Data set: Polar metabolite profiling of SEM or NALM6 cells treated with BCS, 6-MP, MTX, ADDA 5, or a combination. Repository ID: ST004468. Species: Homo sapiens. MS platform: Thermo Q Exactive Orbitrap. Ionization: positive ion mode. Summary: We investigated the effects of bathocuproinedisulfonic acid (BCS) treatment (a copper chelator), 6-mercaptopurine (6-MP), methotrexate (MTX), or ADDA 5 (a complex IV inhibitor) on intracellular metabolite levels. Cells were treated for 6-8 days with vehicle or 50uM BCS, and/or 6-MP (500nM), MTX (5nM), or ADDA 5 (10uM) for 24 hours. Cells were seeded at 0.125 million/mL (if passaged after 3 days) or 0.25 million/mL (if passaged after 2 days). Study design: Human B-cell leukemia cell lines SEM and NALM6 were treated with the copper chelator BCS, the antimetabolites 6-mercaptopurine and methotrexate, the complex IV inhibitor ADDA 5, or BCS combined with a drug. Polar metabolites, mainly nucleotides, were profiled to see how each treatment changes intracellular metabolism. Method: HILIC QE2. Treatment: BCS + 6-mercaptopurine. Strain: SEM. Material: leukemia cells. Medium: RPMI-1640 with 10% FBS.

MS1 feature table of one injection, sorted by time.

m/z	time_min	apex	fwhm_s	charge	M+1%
212.055	6.57	3.1e5	21	-	-
272.087	6.57	3.1e5	12	-	-
410.073	6.57	2.6e5	21	-	-
428.083	6.57	2.5e5	34	-	-
185.056	6.57	2.2e5	38	-	-
288.082	6.57	2.1e5	31	-	-
259.130	6.57	1.7e5	59	-	-
184.072	6.57	1.7e5	41	-	-
286.103	6.57	1.5e5	31	-	-
230.103	6.57	1.4e5	60	-	-
262.129	6.57	1.3e5	19	-	-
152.057	6.59	6.6e5	6	-	-
214.071	6.59	3.0e5	31	-	-
232.081	6.61	5.5e5	41	-	-
99.079	6.69	1.2e6	7	-	-
152.057	6.69	8.2e5	7	-	-
115.050	6.69	6.2e5	6	-	-
100.087	6.69	5.1e5	7	-	-
146.045	6.69	3.7e5	21	-	-
178.123	6.71	3.2e5	30	-	-
218.066	6.71	1.6e5	28	-	-
250.092	6.89	7.1e5	41	-	-
203.139	6.89	5.1e5	18	-	-
134.081	6.89	4.5e5	9	-	-
129.102	6.89	3.5e5	16	-	-
161.092	6.89	3.3e5	16	-	-
278.087	6.89	2.7e5	15	-	-
215.066	6.89	2.3e5	53	-	-
102.128	6.89	2.2e5	21	-	-
166.071	6.89	1.8e5	12	-	-
132.066	6.89	1.6e5	16	-	-
202.119	6.89	1.5e5	22	-	-
252.048	6.89	1.3e5	16	-	-
295.049	6.91	1.5e5	7	-	-
104.071	6.94	6.6e5	10	-	-
209.077	6.94	1.4e5	15	-	-
130.086	6.94	1.2e5	49	-	-
128.118	6.96	1.2e6	4	-	-
119.082	6.96	8.1e5	4	-	-
79.021	6.96	5.6e5	37	-	-
124.082	6.96	4.4e5	7	-	-
88.022	6.96	1.4e5	40	-	-
81.045	6.99	1.3e6	4	-	-
85.040	6.99	7.5e5	4	-	-
124.082	6.99	7.4e5	13	-	-
123.079	6.99	6.6e5	12	-	-
115.050	6.99	4.5e5	4	-	-
440.943	6.99	2.5e5	10	-	-
132.095	7.01	2.8e5	9	-	-
181.028	7.01	2.5e5	25	-	-
230.066	7.01	2.3e5	19	-	-
232.043	7.01	2.3e5	18	-	-
244.079	7.01	2.0e5	13	-	-
721.505	7.01	1.7e5	9	-	-
300.069	7.01	1.7e5	18	-	-
234.077	7.01	1.5e5	37	-	-
461.358	7.01	1.3e5	18	-	-
72.081	7.04	1.2e6	6	-	-
100.112	7.04	1.2e6	30	-	-
90.091	7.04	2.9e5	6	-	-
123.097	7.04	2.3e5	12	-	-
177.088	7.04	2.2e5	6	-	-
413.141	7.04	1.6e5	7	-	-
84.044	7.06	4.0e5	31	-	-
101.107	7.14	1.9e5	15	-	-
295.053	7.16	2.4e5	9	-	-
287.087	7.19	1.1e6	12	1	10
191.103	7.19	1.0e6	24	-	-
379.046	7.19	9.8e5	13	-	-
165.051	7.19	8.3e5	18	-	-
358.124	7.19	8.0e5	12	-	-
273.071	7.19	7.8e5	10	-	-
230.186	7.19	7.8e5	10	-	-
116.066	7.19	7.0e5	10	-	-
245.076	7.19	6.8e5	10	-	-
160.133	7.19	6.0e5	12	-	-
271.092	7.19	4.8e5	10	-	-
205.118	7.19	4.1e5	12	-	-
195.076	7.19	3.7e5	10	-	-
248.113	7.19	3.6e5	10	-	-
116.065	7.19	3.5e5	19	-	-
261.144	7.19	3.1e5	10	-	-
242.113	7.19	2.7e5	12	-	-
243.097	7.19	2.6e5	13	-	-
214.032	7.19	2.4e5	10	-	-
388.986	7.19	2.2e5	9	-	-
319.113	7.19	2.1e5	12	-	-
135.080	7.19	1.9e5	10	-	-
205.191	7.19	1.7e5	22	-	-
385.087	7.19	1.4e5	13	-	-
206.077	7.19	1.4e5	22	-	-
258.108	7.19	1.4e5	9	-	-
273.108	7.19	1.3e5	18	-	-
140.002	7.19	1.2e5	15	-	-
317.086	7.21	1.7e5	9	-	-
286.103	7.21	1.7e5	10	-	-
187.108	7.21	1.5e5	16	-	-
399.103	7.21	1.3e5	13	-	-
99.079	7.23	1.2e6	13	-	-
101.035	7.23	1.2e6	10	-	-
85.040	7.23	1.2e6	10	-	-
87.055	7.23	1.1e6	6	-	-
119.082	7.23	1.1e6	12	-	-
100.063	7.23	1.0e6	10	-	-
76.039	7.23	1.0e6	12	-	-
74.060	7.23	9.9e5	6	-	-
103.087	7.23	9.7e5	22	-	-
111.067	7.23	9.3e5	7	-	-
86.079	7.23	9.2e5	12	-	-
112.051	7.23	7.4e5	6	-	-
100.087	7.23	7.0e5	10	-	-
115.050	7.23	6.8e5	12	-	-
115.087	7.23	6.7e5	7	-	-
99.092	7.23	5.2e5	15	-	-
109.076	7.23	5.0e5	13	-	-
75.055	7.23	4.9e5	30	-	-
84.056	7.23	4.2e5	10	-	-
99.068	7.23	3.9e5	9	-	-
167.129	7.23	3.7e5	7	-	-
72.068	7.23	3.6e5	12	-	-
141.085	7.23	3.4e5	13	-	-
96.056	7.23	3.2e5	10	-	-
107.060	7.23	3.1e5	12	-	-
114.103	7.23	2.7e5	13	-	-
195.135	7.23	2.5e5	9	-	-
180.124	7.23	2.3e5	7	-	-
98.068	7.23	2.1e5	27	-	-
133.079	7.23	1.9e5	38	-	-
113.090	7.23	1.9e5	21	-	-
206.140	7.23	1.4e5	16	-	-
71.060	7.23	1.4e5	15	-	-
168.096	7.23	1.3e5	22	-	-
143.101	7.23	1.3e5	15	-	-
217.082	7.26	1.4e6	10	-	-
387.103	7.26	1.1e6	12	1	12
121.081	7.26	1.0e6	9	-	-
276.071	7.26	9.0e5	10	-	-
303.082	7.26	8.8e5	9	-	-
194.048	7.26	8.3e5	6	-	-
109.040	7.26	7.7e5	9	-	-
433.108	7.26	7.6e5	12	1	25
272.076	7.26	6.5e5	22	-	-
158.064	7.26	6.3e5	10	-	-
199.071	7.26	6.1e5	9	-	-
117.068	7.26	6.0e5	19	-	-
167.039	7.26	5.4e5	12	-	-
289.102	7.26	4.8e5	9	-	-
241.154	7.26	4.7e5	22	-	-
154.050	7.26	4.3e5	22	-	-
124.063	7.26	4.0e5	10	-	-
213.087	7.26	4.0e5	12	-	-
367.004	7.26	4.0e5	9	-	-
361.123	7.26	3.6e5	13	-	-
328.063	7.26	3.2e5	15	-	-
344.108	7.26	3.1e5	13	-	-
415.098	7.26	3.0e5	10	-	-
186.040	7.26	2.7e5	10	-	-
241.082	7.26	2.7e5	12	-	-
125.035	7.26	2.6e5	9	-	-
454.054	7.26	2.6e5	12	-	-
434.129	7.26	2.5e5	12	-	-
297.069	7.26	2.4e5	9	-	-
317.097	7.26	2.4e5	10	-	-
157.097	7.26	2.3e5	29	-	-
256.082	7.26	2.3e5	12	-	-
121.040	7.26	2.3e5	13	-	-
409.085	7.26	2.1e5	9	-	-
158.027	7.26	2.0e5	7	-	-
103.039	7.26	2.0e5	24	-	-
151.050	7.26	1.9e5	28	-	-
315.082	7.26	1.9e5	12	-	-
140.034	7.26	1.9e5	15	-	-
227.066	7.26	1.7e5	15	-	-
197.056	7.26	1.7e5	12	-	-
325.064	7.26	1.7e5	9	-	-
307.113	7.26	1.6e5	12	-	-
329.097	7.26	1.6e5	22	-	-
301.102	7.26	1.4e5	10	-	-
380.050	7.26	1.2e5	7	-	-
168.069	7.26	1.2e5	12	-	-
168.066	7.26	1.2e5	19	-	-
181.061	7.26	1.2e5	18	-	-
343.113	7.26	1.2e5	15	-	-
538.005	7.28	1.1e6	12	1	20
306.081	7.28	1.0e6	12	-	-
421.145	7.28	2.7e5	9	-	-
391.098	7.28	2.1e5	15	-	-
149.071	7.28	2.1e5	47	-	-
176.038	7.28	1.7e5	10	-	-
166.050	7.31	1.4e5	18	-	-
116.074	7.33	9.6e5	15	-	-
124.091	7.33	6.6e5	21	-	-
139.074	7.33	4.9e5	15	-	-
116.063	7.33	1.7e5	19	-	-
122.088	7.33	1.6e5	15	-	-
116.075	7.38	7.8e5	10	-	-
319.065	7.38	7.4e5	15	-	-
316.066	7.38	5.1e5	13	-	-
116.076	7.38	4.2e5	16	-	-
118.075	7.38	4.1e5	13	-	-
211.071	7.38	2.6e5	24	-	-
380.144	7.38	2.0e5	10	-	-
341.047	7.38	2.0e5	15	-	-
152.017	7.38	1.2e5	16	-	-
354.986	7.38	1.2e5	41	-	-
110.071	7.43	1.3e6	6	-	-
73.076	7.43	1.0e6	13	-	-
102.066	7.43	6.8e5	16	-	-
117.066	7.43	6.3e5	6	-	-
131.082	7.43	5.2e5	6	-	-
156.077	7.43	4.8e5	4	-	-
384.152	7.46	8.0e5	10	-	-
168.113	7.46	4.1e5	6	-	-
228.050	7.46	3.7e5	12	-	-
123.067	7.46	3.5e5	6	-	-
134.071	7.46	3.3e5	10	-	-
308.134	7.46	3.2e5	6	-	-
129.102	7.46	3.0e5	9	-	-
279.071	7.46	2.9e5	32	-	-
113.035	7.46	2.9e5	13	-	-
193.108	7.46	2.6e5	22	-	-
814.932	7.46	2.3e5	16	-	-
321.129	7.46	2.3e5	6	-	-
175.071	7.46	2.2e5	28	-	-
123.092	7.46	2.1e5	12	-	-
164.082	7.46	2.1e5	25	-	-
135.067	7.46	1.9e5	15	-	-
139.062	7.46	1.7e5	13	-	-
196.108	7.46	1.7e5	10	-	-
191.093	7.46	1.7e5	22	-	-
178.098	7.46	1.7e5	15	-	-
224.114	7.46	1.7e5	16	-	-
177.077	7.46	1.5e5	13	-	-
127.061	7.46	1.5e5	12	-	-
232.119	7.46	1.4e5	13	-	-
162.066	7.46	1.3e5	15	-	-
192.087	7.48	1.5e6	16	-	-
322.076	7.48	1.4e6	22	1	14
227.055	7.48	1.4e6	21	-	-
197.045	7.48	1.1e6	12	-	-
169.061	7.48	7.1e5	12	-	-
209.044	7.48	6.2e5	10	-	-
129.065	7.48	5.7e5	12	-	-
231.097	7.48	5.3e5	21	-	-
212.102	7.48	4.7e5	18	-	-
113.023	7.48	4.4e5	21	-	-
173.082	7.48	4.3e5	19	-	-
183.029	7.48	4.2e5	9	-	-
221.113	7.48	3.2e5	16	-	-
445.153	7.48	3.2e5	13	-	-
344.058	7.48	3.1e5	18	-	-
149.044	7.48	2.9e5	13	-	-
318.118	7.48	2.8e5	22	-	-
173.045	7.48	2.7e5	21	-	-
289.072	7.48	2.7e5	12	-	-
185.045	7.48	2.2e5	16	-	-
135.080	7.48	1.9e5	27	-	-
421.037	7.48	1.4e5	10	-	-
333.093	7.48	1.3e5	12	-	-
141.018	7.50	3.8e5	9	-	-
155.034	7.50	3.8e5	10	-	-
453.173	7.50	2.0e5	13	-	-
181.050	7.50	1.4e5	25	-	-
119.049	7.55	1.4e6	10	-	-
191.105	7.55	1.3e6	9	-	-
147.044	7.55	1.2e6	10	-	-
144.096	7.55	5.6e5	9	-	-
129.092	7.55	3.5e5	13	-	-
229.155	7.55	3.1e5	13	-	-
450.170	7.55	2.6e5	12	-	-
170.081	7.55	2.6e5	13	-	-
263.064	7.55	2.6e5	22	-	-
460.203	7.55	2.4e5	29	-	-
377.088	7.55	2.4e5	12	-	-
87.044	7.55	2.3e5	27	-	-
461.358	7.55	2.3e5	12	-	-
367.049	7.55	1.8e5	16	-	-
421.335	7.55	1.7e5	34	-	-
399.070	7.55	1.7e5	10	-	-
239.149	7.55	1.6e5	49	-	-
160.097	7.55	1.5e5	18	-	-
155.071	7.55	1.5e5	12	-	-
377.166	7.55	1.5e5	47	-	-
181.072	7.55	1.3e5	7	-	-
199.060	7.55	1.3e5	12	-	-
246.097	7.55	1.3e5	15	-	-
390.120	7.55	1.2e5	27	-	-
122.071	7.58	1.3e6	7	-	-
125.084	7.58	1.3e6	10	-	-
81.045	7.58	1.2e6	12	-	-
99.075	7.58	1.0e6	10	-	-
149.082	7.58	7.8e5	9	-	-
100.063	7.58	7.4e5	10	-	-
99.055	7.60	6.7e5	9	-	-
123.079	7.60	6.0e5	9	-	-
201.051	7.63	1.4e6	15	-	-
153.066	7.63	1.1e6	12	-	-
202.071	7.63	1.1e6	30	-	-
184.060	7.63	9.5e5	34	-	-
191.105	7.63	6.8e5	4	-	-
399.146	7.63	2.4e5	24	-	-
128.071	7.63	1.6e5	24	-	-
399.250	7.63	1.3e5	40	-	-
99.079	7.65	1.2e6	10	-	-
124.083	7.65	9.3e5	12	-	-
85.040	7.65	7.8e5	10	-	-
139.074	7.65	6.6e5	9	-	-
111.066	7.65	3.7e5	9	-	-
150.076	7.70	2.8e5	16	-	-
164.055	7.73	1.3e6	13	-	-
225.072	7.73	9.9e5	15	-	-
191.102	7.73	7.8e5	13	-	-
252.108	7.73	7.2e5	19	-	-
190.090	7.73	5.3e5	18	-	-
382.134	7.73	5.2e5	30	-	-
286.055	7.73	4.5e5	13	-	-
144.982	7.73	3.8e5	19	-	-
148.097	7.73	3.2e5	12	-	-
291.118	7.73	3.1e5	19	-	-
301.053	7.73	2.3e5	27	-	-
208.103	7.73	2.2e5	12	-	-
274.092	7.73	2.2e5	31	-	-
308.037	7.73	1.6e5	10	-	-
198.076	7.73	1.5e5	15	-	-
197.056	7.73	1.4e5	16	-	-
130.086	7.73	1.4e5	33	-	-
103.039	7.73	1.3e5	13	-	-
244.190	7.75	3.7e5	19	-	-
301.031	7.75	2.3e5	28	-	-
426.124	7.75	2.2e5	13	-	-
663.453	7.75	2.1e5	24	-	-
431.094	7.75	1.8e5	21	-	-
389.118	7.75	1.8e5	22	-	-
146.980	7.75	1.6e5	16	-	-
789.618	7.75	1.6e5	28	-	-
291.082	7.75	1.5e5	32	-	-
172.133	7.75	1.4e5	15	-	-
224.059	7.75	1.3e5	7	-	-
212.164	7.75	1.2e5	25	-	-
160.060	7.80	2.8e5	16	-	-
319.020	7.80	1.8e5	30	-	-
198.185	7.80	1.6e5	33	-	-
313.103	7.80	1.4e5	16	-	-
375.103	7.80	1.4e5	12	-	-
207.061	7.80	1.3e5	10	-	-
152.057	7.80	1.2e5	16	-	-
300.070	7.80	1.2e5	21	-	-
260.076	7.82	1.4e6	9	1	14
122.081	7.82	1.3e6	7	-	-
289.055	7.82	1.1e6	13	1	10
296.097	7.82	1.1e6	12	-	-
122.096	7.82	1.0e6	15	-	-
162.040	7.82	9.2e5	13	-	-
290.087	7.82	9.1e5	9	-	-
226.180	7.82	8.9e5	15	1	14
304.066	7.82	8.6e5	15	1	14
276.195	7.82	8.2e5	15	1	22
430.091	7.82	7.9e5	18	-	-
242.066	7.82	7.4e5	10	-	-
191.066	7.82	6.5e5	15	-	-
329.047	7.82	5.8e5	15	-	-
261.060	7.82	5.6e5	19	-	-
296.131	7.82	5.0e5	19	-	-
257.027	7.82	4.7e5	12	-	-
126.055	7.82	4.1e5	15	-	-
201.087	7.82	3.9e5	19	-	-
239.139	7.82	3.8e5	15	-	-
215.066	7.82	3.6e5	15	-	-
178.071	7.82	3.5e5	13	-	-
302.086	7.82	3.4e5	21	-	-
263.087	7.82	2.9e5	10	-	-
266.087	7.82	2.9e5	15	-	-
196.061	7.82	2.8e5	13	-	-
275.075	7.82	2.7e5	16	-	-
171.040	7.82	2.6e5	13	-	-
143.034	7.82	2.6e5	16	-	-
377.118	7.82	2.6e5	15	-	-
124.100	7.82	2.5e5	9	-	-
317.097	7.82	2.5e5	15	-	-
144.029	7.82	2.4e5	15	-	-
371.093	7.82	2.2e5	15	-	-
333.092	7.82	2.1e5	16	-	-
160.133	7.82	2.0e5	13	-	-
231.061	7.82	2.0e5	12	-	-
233.113	7.82	2.0e5	40	-	-
110.024	7.82	1.9e5	18	-	-
333.129	7.82	1.7e5	30	-	-
394.057	7.82	1.7e5	12	-	-
415.080	7.82	1.7e5	13	-	-
299.087	7.82	1.7e5	16	-	-
147.092	7.82	1.7e5	13	-	-
240.050	7.82	1.6e5	21	-	-
295.113	7.82	1.6e5	18	-	-
304.102	7.82	1.5e5	37	-	-
352.087	7.82	1.5e5	13	-	-
390.102	7.82	1.4e5	24	-	-
172.024	7.82	1.4e5	9	-	-
270.059	7.82	1.4e5	12	-	-
347.058	7.82	1.3e5	19	-	-
273.108	7.82	1.3e5	19	-	-
